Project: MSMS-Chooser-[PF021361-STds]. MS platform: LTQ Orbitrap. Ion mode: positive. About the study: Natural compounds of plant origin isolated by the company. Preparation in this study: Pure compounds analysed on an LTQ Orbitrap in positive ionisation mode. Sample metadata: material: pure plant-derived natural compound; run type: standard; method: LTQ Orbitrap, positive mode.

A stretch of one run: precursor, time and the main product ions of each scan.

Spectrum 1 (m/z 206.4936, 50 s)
dominant, >50%: 78.0139, 144.9877, 196.9564
intermediate, 10-50%: 61.0112, 62.9906, 79.0216, 123.9912, 128.1069, 150.9509, 178.9460

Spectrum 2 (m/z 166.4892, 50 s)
dominant, >50%: 62.9906, 78.0139, 79.0217
intermediate, 10-50%: 61.0113, 62.0191, 123.9914, 124.9902, 143.9901, 148.9556, 150.9512

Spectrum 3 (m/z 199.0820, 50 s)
dominant, >50%: 65.0062, 121.0681
intermediate, 10-50%: 57.0706
minor, <10%: 79.0216

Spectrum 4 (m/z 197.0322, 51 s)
dominant, >50%: 116.0053
intermediate, 10-50%: 79.0218, 107.0001, 125.0106, 146.0070
minor, <10%: 56.9655, 57.0707, 138.9991, 167.0303, 180.9663

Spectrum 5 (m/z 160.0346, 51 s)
dominant, >50%: 79.0217, 80.0250, 81.0174, 82.0207
intermediate, 10-50%: 80.0209
minor, <10%: 63.9983, 65.9941, 118.0016

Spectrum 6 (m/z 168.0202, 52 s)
dominant, >50%: 62.9906, 78.0139
intermediate, 10-50%: 61.0114, 79.0217, 108.0165, 123.9914, 134.9561, 144.9878, 150.9511, 152.9667

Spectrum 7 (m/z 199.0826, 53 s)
dominant, >50%: 65.0062, 121.0681
intermediate, 10-50%: 57.0706
minor, <10%: 79.0217

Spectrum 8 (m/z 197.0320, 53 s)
dominant, >50%: 116.0050
intermediate, 10-50%: 57.0705, 79.0216, 106.9998, 125.0103, 137.0287, 146.0068, 167.0302
minor, <10%: 138.9989, 180.9658

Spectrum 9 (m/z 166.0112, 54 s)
dominant, >50%: 79.0216, 123.9913
intermediate, 10-50%: 61.0113, 62.0191, 62.9905, 78.0138, 114.9859, 124.9900, 144.9876, 150.9509

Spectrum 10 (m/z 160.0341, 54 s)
dominant, >50%: 79.0219, 80.0253, 81.0177, 82.0209
intermediate, 10-50%: 80.0212
minor, <10%: 63.9986, 65.9943

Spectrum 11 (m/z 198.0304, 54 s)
dominant, >50%: 57.0707, 116.0055, 117.0033, 137.0292
intermediate, 10-50%: 79.0218, 125.0108, 138.0269, 150.9515, 167.0305, 168.0287

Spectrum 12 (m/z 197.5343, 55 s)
dominant, >50%: 57.0708, 116.0054, 137.0291, 167.0307
intermediate, 10-50%: 79.0219, 107.0002, 125.0108, 146.0342, 158.0255, 180.9668

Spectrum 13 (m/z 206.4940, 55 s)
dominant, >50%: 78.0141, 79.0219, 144.9881, 196.9568
intermediate, 10-50%: 57.0707, 61.0114, 62.9906, 128.1073, 150.9514, 178.9463

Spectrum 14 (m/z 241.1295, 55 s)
dominant, >50%: 84.9603, 121.0683, 180.9845
intermediate, 10-50%: 57.0707, 102.9705, 162.9738, 198.9951
minor, <10%: 65.0063, 120.9811, 204.0007

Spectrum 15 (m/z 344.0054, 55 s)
dominant, >50%: 265.9903
intermediate, 10-50%: 57.0705, 62.0192, 181.9326
minor, <10%: 56.0628, 72.9377, 104.0657, 151.9587, 223.9432, 284.0006

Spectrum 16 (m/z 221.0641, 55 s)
dominant, >50%: 143.0500
intermediate, 10-50%: 79.0218, 101.0032, 159.0066, 161.0022
minor, <10%: 61.0114, 112.8909, 192.9621, 193.9630, 205.9822

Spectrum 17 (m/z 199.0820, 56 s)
dominant, >50%: 121.0681
intermediate, 10-50%: 57.0706, 65.0062
minor, <10%: 79.0217

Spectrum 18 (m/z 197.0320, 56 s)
dominant, >50%: 116.0050, 137.0285, 167.0301
intermediate, 10-50%: 57.0705, 79.0216, 106.9999, 125.0103, 146.0067, 146.0335, 180.9660

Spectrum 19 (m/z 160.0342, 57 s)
dominant, >50%: 79.0216, 80.0250, 81.0174, 82.0207
intermediate, 10-50%: 80.0209
minor, <10%: 63.9984, 65.9941

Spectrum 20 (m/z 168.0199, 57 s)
dominant, >50%: 62.9905, 78.0138
intermediate, 10-50%: 61.0113, 79.0215, 108.0164, 134.9559, 138.0180, 144.9876, 150.9508, 152.9664

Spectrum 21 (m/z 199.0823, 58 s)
dominant, >50%: 121.0684
intermediate, 10-50%: 57.0707, 65.0063
minor, <10%: 79.0219

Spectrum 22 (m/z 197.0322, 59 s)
dominant, >50%: 116.0054
intermediate, 10-50%: 57.0708, 125.0108, 137.0291, 146.0073, 146.0339, 167.0307
minor, <10%: 107.0005, 117.0030, 137.0017

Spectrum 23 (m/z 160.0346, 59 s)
dominant, >50%: 79.0218, 80.0251, 81.0175, 82.0208
intermediate, 10-50%: 80.0210
minor, <10%: 63.9985, 65.9942, 118.0017

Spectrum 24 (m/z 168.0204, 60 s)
dominant, >50%: 62.9906, 78.0139
intermediate, 10-50%: 61.0114, 79.0217, 108.0166, 134.9562, 138.0183, 144.9880, 150.9512, 152.9668

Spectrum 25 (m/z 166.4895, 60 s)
dominant, >50%: 62.9906, 78.0139, 79.0217
intermediate, 10-50%: 61.0114, 62.0192, 123.9914, 124.9900, 143.9901, 148.9560, 150.9512

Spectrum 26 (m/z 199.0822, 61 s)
dominant, >50%: 121.0683
intermediate, 10-50%: 57.0707, 65.0063
minor, <10%: 79.0219

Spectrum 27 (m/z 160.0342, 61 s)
dominant, >50%: 79.0217, 80.0250, 81.0174, 82.0207
intermediate, 10-50%: 80.0209
minor, <10%: 63.9983, 65.9941, 118.0011

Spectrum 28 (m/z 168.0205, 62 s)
dominant, >50%: 62.9905, 78.0138
intermediate, 10-50%: 61.0113, 79.0216, 108.0164, 134.9559, 138.0181, 144.9877, 150.9509, 152.9665

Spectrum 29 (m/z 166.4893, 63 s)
dominant, >50%: 62.9905, 78.0138, 79.0216
intermediate, 10-50%: 61.0113, 62.0191, 123.9914, 124.9900, 143.9899, 148.9557, 150.9509

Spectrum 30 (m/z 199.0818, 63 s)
dominant, >50%: 121.0682
intermediate, 10-50%: 57.0707, 65.0063
minor, <10%: 74.0970, 79.0217, 92.0109

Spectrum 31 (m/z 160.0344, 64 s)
dominant, >50%: 79.0217, 80.0251, 81.0175, 82.0208
intermediate, 10-50%: 80.0210
minor, <10%: 63.9984, 65.9942, 118.0014

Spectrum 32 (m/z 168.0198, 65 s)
dominant, >50%: 62.9906, 78.0138
intermediate, 10-50%: 61.0113, 79.0216, 108.0165, 134.9560, 138.0181, 144.9878, 150.9510, 152.9666

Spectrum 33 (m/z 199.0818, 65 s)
dominant, >50%: 121.0680
intermediate, 10-50%: 57.0705, 65.0062
minor, <10%: 64.9823, 74.0970, 79.0218, 135.9477

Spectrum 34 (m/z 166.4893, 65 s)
dominant, >50%: 62.9906, 78.0138, 79.0216
intermediate, 10-50%: 61.0113, 62.0191, 123.9913, 124.9901, 143.9900, 148.9556, 150.9510

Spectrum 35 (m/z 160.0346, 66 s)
dominant, >50%: 79.0217, 80.0250, 81.0174, 82.0207
intermediate, 10-50%: 80.0209
minor, <10%: 63.9983, 65.9941, 116.0052, 118.0015

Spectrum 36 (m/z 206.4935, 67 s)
dominant, >50%: 78.0139, 79.0217, 144.9878
intermediate, 10-50%: 61.0112, 62.9906, 128.1069, 150.9510, 168.9614, 178.9460, 196.9564

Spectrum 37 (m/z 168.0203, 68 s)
dominant, >50%: 62.9906, 78.0139
intermediate, 10-50%: 61.0113, 79.0216, 108.0165, 134.9560, 138.0181, 144.9878, 150.9510, 152.9666

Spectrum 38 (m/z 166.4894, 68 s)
dominant, >50%: 78.0139, 79.0217
intermediate, 10-50%: 61.0113, 62.0191, 62.9906, 123.9915, 124.9901, 145.9858, 148.9555, 150.9512

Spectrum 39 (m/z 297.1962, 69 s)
dominant, >50%: 192.9622, 237.9599, 297.1961
intermediate, 10-50%: 61.0115, 193.9701, 236.9843, 252.9657
minor, <10%: 84.9600, 237.9082, 253.9743

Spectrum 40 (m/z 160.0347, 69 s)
dominant, >50%: 79.0218, 80.0252, 81.0175, 82.0208
intermediate, 10-50%: 80.0210
minor, <10%: 63.9983, 65.9942, 116.0052, 118.0016

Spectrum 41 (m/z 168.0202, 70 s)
dominant, >50%: 62.9905, 78.0137
intermediate, 10-50%: 61.0112, 79.0215, 108.0163, 134.9558, 138.0179, 144.9875, 150.9507, 152.9663

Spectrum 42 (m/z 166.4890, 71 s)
dominant, >50%: 62.9906, 78.0139, 79.0216
intermediate, 10-50%: 61.0114, 62.0191, 123.9913, 124.9902, 145.9859, 148.9562, 150.9512

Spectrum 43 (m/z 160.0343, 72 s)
dominant, >50%: 79.0217, 80.0251, 81.0175, 82.0208
intermediate, 10-50%: 80.0210
minor, <10%: 63.9984, 65.9941, 116.0052, 118.0017

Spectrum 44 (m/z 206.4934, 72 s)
dominant, >50%: 78.0139, 79.0216, 144.9878
intermediate, 10-50%: 62.9906, 128.1069, 150.9510, 152.9666, 153.9933, 178.9457, 196.9564

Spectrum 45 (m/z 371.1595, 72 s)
dominant, >50%: 182.1177, 321.1599, 353.1862
intermediate, 10-50%: 164.1071, 180.1021, 293.1646
minor, <10%: 122.0963, 236.1075, 248.1311, 277.1706

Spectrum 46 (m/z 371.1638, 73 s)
dominant, >50%: 182.1172, 321.1593, 353.1856
intermediate, 10-50%: 164.1068, 180.1016, 293.1636
minor, <10%: 140.1062, 236.1073, 250.9378, 277.1707

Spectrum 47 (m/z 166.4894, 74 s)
dominant, >50%: 78.0138, 79.0216
intermediate, 10-50%: 61.0113, 62.0191, 62.9905, 84.9599, 123.9914, 124.9900, 145.9856, 150.9511

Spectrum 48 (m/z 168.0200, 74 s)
dominant, >50%: 62.9905, 78.0138
intermediate, 10-50%: 61.0113, 79.0216, 108.0164, 134.9559, 138.0180, 144.9877, 150.9509, 152.9665

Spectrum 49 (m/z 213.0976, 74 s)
dominant, >50%: 71.0862, 135.0837
intermediate, 10-50%: 65.0063
minor, <10%: 61.0113, 148.9715, 150.9522

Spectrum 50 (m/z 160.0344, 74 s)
dominant, >50%: 79.0216, 80.0250, 81.0174, 82.0206
intermediate, 10-50%: 80.0209, 116.0051
minor, <10%: 63.9982, 65.9941, 118.0015, 125.0103

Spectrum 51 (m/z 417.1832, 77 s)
dominant, >50%: 339.1700
intermediate, 10-50%: 124.0756, 144.0807, 307.1439
minor, <10%: 122.0598, 130.0650, 162.0910, 166.0862, 184.0755, 279.1489

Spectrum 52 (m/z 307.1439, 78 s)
dominant, >50%: 307.1440
intermediate, 10-50%: 122.0599, 124.0755, 248.1077, 290.1178
minor, <10%: 184.0763, 234.1259, 262.1227, 265.1342, 279.8789

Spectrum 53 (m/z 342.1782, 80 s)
dominant, >50%: 124.0755, 125.0791, 145.0843, 310.1591
intermediate, 10-50%: 130.0648, 131.0685, 142.0649, 144.0807, 266.1357, 324.1775

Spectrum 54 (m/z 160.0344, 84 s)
dominant, >50%: 79.0217, 80.0251, 81.0174, 82.0207
intermediate, 10-50%: 80.0209, 116.0052
minor, <10%: 65.9941, 117.0030, 118.0014, 125.0105

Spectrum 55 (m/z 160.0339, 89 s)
dominant, >50%: 79.0217, 80.0251, 81.0175, 82.0208
intermediate, 10-50%: 80.0210, 116.0052, 118.0016
minor, <10%: 107.0000, 117.0030, 125.0105

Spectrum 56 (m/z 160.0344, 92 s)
dominant, >50%: 79.0216, 80.0250, 81.0174, 82.0207, 116.0051
intermediate, 10-50%: 80.0209, 118.0013, 125.0104
minor, <10%: 106.9999, 117.0027

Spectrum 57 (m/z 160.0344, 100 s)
dominant, >50%: 79.0216, 80.0250, 81.0174, 82.0206, 116.0051
intermediate, 10-50%: 80.0208, 117.0029, 118.0014, 125.0104
minor, <10%: 106.9999

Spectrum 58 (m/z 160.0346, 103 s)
dominant, >50%: 79.0217, 80.0251, 81.0174, 82.0207, 116.0052
intermediate, 10-50%: 80.0209, 106.9999, 117.0028, 118.0014, 125.0106

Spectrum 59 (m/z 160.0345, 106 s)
dominant, >50%: 79.0217, 81.0175, 116.0052
intermediate, 10-50%: 80.0210, 80.0251, 82.0207, 106.9999, 117.0030, 118.0016, 125.0105

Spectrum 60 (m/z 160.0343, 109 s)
dominant, >50%: 81.0173, 116.0050
intermediate, 10-50%: 79.0215, 80.0208, 80.0249, 82.0206, 106.9998, 117.0027, 118.0012, 125.0103

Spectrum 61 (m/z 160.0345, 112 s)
dominant, >50%: 81.0174, 116.0051
intermediate, 10-50%: 79.0217, 80.0209, 80.0250, 82.0207, 106.9998, 117.0029, 118.0014, 125.0104

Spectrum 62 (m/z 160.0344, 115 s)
dominant, >50%: 116.0050
intermediate, 10-50%: 79.0216, 80.0250, 81.0174, 82.0207, 117.0026, 118.0013, 125.0104
minor, <10%: 80.0208, 106.9997

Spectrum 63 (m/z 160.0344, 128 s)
dominant, >50%: 116.0050
intermediate, 10-50%: 79.0215, 80.0249, 81.0173, 82.0206, 106.9997, 117.0026, 125.0103
minor, <10%: 86.0037, 118.0011

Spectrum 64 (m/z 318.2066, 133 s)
dominant, >50%: 180.9840
intermediate, 10-50%: 84.9600, 162.9733, 198.9946, 240.9872
minor, <10%: 102.9701, 258.9983, 318.2057

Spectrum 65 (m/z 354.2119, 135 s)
dominant, >50%: 354.2110
intermediate, 10-50%: 130.0650, 194.0587, 339.1908
minor, <10%: 171.1229, 180.0653, 181.0689, 226.0865, 331.9147, 342.6878

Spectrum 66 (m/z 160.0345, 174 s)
dominant, >50%: 116.0051
intermediate, 10-50%: 106.9998, 117.0027, 125.0104
minor, <10%: 79.0216, 80.0250, 81.0174, 82.0207, 86.0039, 95.0090

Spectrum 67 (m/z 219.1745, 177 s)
dominant, >50%: 150.9509, 159.0064
intermediate, 10-50%: 61.0111, 134.9559, 152.9664, 168.9612, 178.9456, 196.9563, 219.1742
minor, <10%: 200.9992

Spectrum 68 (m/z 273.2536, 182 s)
dominant, >50%: 151.9587, 195.9483, 213.9591
intermediate, 10-50%: 61.0113, 62.0190, 90.9479, 105.9169, 118.9247, 133.9480, 136.9352

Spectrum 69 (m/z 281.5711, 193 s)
dominant, >50%: 180.9840
intermediate, 10-50%: 84.9599, 162.9729, 198.9944, 240.9872
minor, <10%: 67.8903, 102.9704

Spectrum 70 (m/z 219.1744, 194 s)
dominant, >50%: 150.9508, 159.0063
intermediate, 10-50%: 61.0113, 134.9559, 152.9666, 168.9615, 178.9455, 196.9561, 200.9988, 219.1731

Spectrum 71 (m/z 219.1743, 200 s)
dominant, >50%: 150.9508, 159.0063
intermediate, 10-50%: 61.0112, 134.9557, 152.9665, 168.9614, 178.9455, 196.9563, 219.1730
minor, <10%: 200.9982

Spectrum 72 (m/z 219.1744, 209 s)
dominant, >50%: 150.9508, 159.0064
intermediate, 10-50%: 61.0112, 134.9559, 152.9666, 168.9615, 178.9457, 196.9562, 219.1741
minor, <10%: 133.9589

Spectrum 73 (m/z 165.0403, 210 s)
dominant, >50%: 79.0216, 101.0419, 123.9912
intermediate, 10-50%: 61.0112, 62.0191, 84.9600, 114.9859, 144.9877, 150.9507, 165.0405

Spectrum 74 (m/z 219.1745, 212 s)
dominant, >50%: 150.9508, 159.0063, 196.9561
intermediate, 10-50%: 61.0112, 134.9558, 152.9666, 168.9613, 178.9455, 219.1745
minor, <10%: 192.9613

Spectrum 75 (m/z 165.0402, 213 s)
dominant, >50%: 79.0216, 123.9912, 144.9875
intermediate, 10-50%: 61.0112, 62.0191, 101.0420, 114.9859, 134.9190, 150.9508
minor, <10%: 165.0412

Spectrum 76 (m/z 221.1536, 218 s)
dominant, >50%: 152.9513, 170.9615
intermediate, 10-50%: 61.0112, 79.0216, 122.9407, 150.9510, 151.9519, 154.9672, 161.0020, 198.9570

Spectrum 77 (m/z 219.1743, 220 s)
dominant, >50%: 134.9557, 150.9508, 152.9665, 159.0064, 196.9562
intermediate, 10-50%: 61.0113, 168.9613, 178.9458, 200.9991, 219.1738

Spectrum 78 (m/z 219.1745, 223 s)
dominant, >50%: 150.9509, 159.0064, 196.9562
intermediate, 10-50%: 61.0112, 134.9559, 152.9665, 168.9615, 178.9461, 200.9990, 219.1731

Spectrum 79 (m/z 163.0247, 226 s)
dominant, >50%: 84.9599
intermediate, 10-50%: 99.0263, 102.9702, 120.9807, 133.0281, 135.0437
minor, <10%: 57.0704, 65.0391, 89.0600, 95.0493

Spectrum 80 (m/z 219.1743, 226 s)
dominant, >50%: 150.9508, 152.9666, 159.0063, 196.9561
intermediate, 10-50%: 61.0113, 134.9559, 168.9614, 178.9452, 200.9991, 219.1733

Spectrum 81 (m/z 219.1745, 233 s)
dominant, >50%: 150.9507, 152.9664, 159.0064, 196.9563
intermediate, 10-50%: 61.0113, 134.9558, 168.9615, 178.9455, 219.1748
minor, <10%: 200.9990

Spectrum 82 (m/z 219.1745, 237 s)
dominant, >50%: 134.9558, 150.9509, 152.9664, 159.0063, 168.9612, 196.9561
intermediate, 10-50%: 61.0113, 178.9460, 195.9603, 219.1739

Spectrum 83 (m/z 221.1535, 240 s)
dominant, >50%: 152.9514, 170.9618
intermediate, 10-50%: 79.0216, 101.9497, 122.9405, 150.9508, 154.9671, 161.0023, 197.9581, 198.9558

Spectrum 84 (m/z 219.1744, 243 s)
dominant, >50%: 134.9558, 150.9508, 159.0064, 196.9562
intermediate, 10-50%: 61.0113, 152.9665, 168.9613, 178.9458, 219.1736
minor, <10%: 79.0216

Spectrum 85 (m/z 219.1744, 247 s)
dominant, >50%: 134.9559, 150.9510, 152.9666, 159.0066, 196.9563
intermediate, 10-50%: 61.0112, 168.9614, 178.9460, 200.9988, 219.1727

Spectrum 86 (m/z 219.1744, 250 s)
dominant, >50%: 134.9559, 150.9508, 152.9666, 159.0063, 196.9562
intermediate, 10-50%: 61.0112, 79.0216, 168.9614, 178.9456, 219.1739

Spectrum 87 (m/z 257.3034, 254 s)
dominant, >50%: 134.9557, 150.9508, 178.9455, 196.9562
intermediate, 10-50%: 152.9664, 168.9610, 197.9737, 257.3026
minor, <10%: 61.0113, 215.9852

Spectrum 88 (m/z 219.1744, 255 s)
dominant, >50%: 134.9559, 150.9510, 152.9665, 159.0065, 168.9615, 196.9561
intermediate, 10-50%: 61.0113, 133.9591, 178.9457, 219.1739

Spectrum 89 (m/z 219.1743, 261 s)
dominant, >50%: 134.9558, 150.9507, 152.9666, 159.0064, 196.9565
intermediate, 10-50%: 61.0112, 79.0216, 168.9614, 178.9455, 219.1737

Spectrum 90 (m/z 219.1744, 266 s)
dominant, >50%: 134.9559, 150.9509, 152.9665, 159.0062, 196.9561
intermediate, 10-50%: 61.0113, 133.9590, 168.9613, 178.9455, 219.1730

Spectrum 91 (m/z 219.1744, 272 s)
dominant, >50%: 134.9558, 150.9509, 152.9666, 159.0062, 168.9613, 196.9562
intermediate, 10-50%: 61.0112, 133.9591, 178.9456, 219.1739

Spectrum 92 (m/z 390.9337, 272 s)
dominant, >50%: 149.0231
intermediate, 10-50%: 71.0860, 167.0335, 252.9124, 270.9242
minor, <10%: 96.9694, 104.0723, 210.1858, 249.8330, 269.7951

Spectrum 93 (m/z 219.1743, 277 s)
dominant, >50%: 134.9556, 150.9508, 152.9666, 159.0064, 178.9453, 196.9561
intermediate, 10-50%: 61.0112, 79.0217, 168.9616, 219.1736

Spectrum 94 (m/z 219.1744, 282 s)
dominant, >50%: 134.9559, 150.9508, 152.9665, 159.0066, 168.9614, 196.9560
intermediate, 10-50%: 61.0113, 133.9590, 178.9460, 219.1741

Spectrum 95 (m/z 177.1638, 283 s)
dominant, >50%: 116.0051
intermediate, 10-50%: 106.9998, 125.0105, 146.0068
minor, <10%: 86.0039, 97.9946, 117.0026, 137.0013, 147.0048, 177.1632

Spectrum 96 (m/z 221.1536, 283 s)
dominant, >50%: 91.0576, 152.9512, 154.9671, 170.9621
intermediate, 10-50%: 61.0112, 73.0473, 79.0215, 161.0019, 197.9584, 198.9565

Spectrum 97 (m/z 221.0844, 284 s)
dominant, >50%: 91.0575
intermediate, 10-50%: 73.0471, 79.0216, 150.9505, 152.9509, 154.9665, 161.0022, 170.9617, 197.9577, 198.9561

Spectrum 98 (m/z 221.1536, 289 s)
dominant, >50%: 152.9513, 170.9620
intermediate, 10-50%: 61.0113, 79.0217, 122.9408, 151.9533, 154.9673, 156.9461, 197.9574, 198.9563

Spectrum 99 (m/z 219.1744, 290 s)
dominant, >50%: 134.9560, 150.9508, 152.9664, 159.0064, 168.9613, 178.9459, 196.9563
intermediate, 10-50%: 61.0113, 133.9591, 219.1754

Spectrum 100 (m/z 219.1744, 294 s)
dominant, >50%: 134.9560, 150.9510, 159.0066, 196.9565
intermediate, 10-50%: 133.9592, 152.9668, 168.9615, 178.9456, 195.9597, 219.1741
